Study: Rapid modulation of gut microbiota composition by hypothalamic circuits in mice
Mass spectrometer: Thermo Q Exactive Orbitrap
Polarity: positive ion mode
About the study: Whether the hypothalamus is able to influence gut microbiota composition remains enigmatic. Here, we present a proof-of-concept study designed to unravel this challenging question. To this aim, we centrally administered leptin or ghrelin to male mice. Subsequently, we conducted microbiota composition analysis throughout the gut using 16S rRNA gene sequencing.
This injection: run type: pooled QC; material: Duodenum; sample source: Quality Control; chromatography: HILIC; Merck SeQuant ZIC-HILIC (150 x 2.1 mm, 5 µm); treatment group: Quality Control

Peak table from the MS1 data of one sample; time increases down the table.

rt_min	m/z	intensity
16.03	190.1437	2.5e4
16.09	121.0648	3.4e5
16.09	295.2266	5.2e4
16.09	292.2268	5.0e4
16.09	126.0914	4.6e4
16.14	156.0738	8.4e5
16.14	83.0583	4.0e5
16.14	311.1459	2.0e5
16.14	294.2173	1.2e5
16.14	194.0327	1.1e5
16.14	269.1352	1.0e5
16.14	74.0713	9.9e4
16.14	167.0927	9.2e4
16.14	331.2086	8.4e4
16.14	65.0193	8.4e4
16.14	375.2346	7.8e4
16.14	224.0515	7.2e4
16.14	324.1661	6.2e4
16.14	233.0627	5.8e4
16.14	122.0600	4.8e4
16.14	216.0145	4.3e4
16.14	174.1237	3.9e4
16.14	109.0717	3.5e4
16.14	326.3049	2.4e4
16.19	110.0714	1.2e6
16.19	187.0699	9.6e5
16.19	164.0847	8.9e5
16.19	79.9898	7.3e5
16.19	123.0553	6.7e5
16.19	157.0738	3.9e5
16.19	200.0406	3.3e5
16.19	164.0909	3.0e5
16.19	320.1571	2.2e5
16.19	306.1592	2.0e5
16.19	209.0518	1.8e5
16.19	333.1277	1.4e5
16.19	342.1389	1.4e5
16.19	93.0448	1.2e5
16.19	317.2181	1.2e5
16.19	256.0013	9.6e4
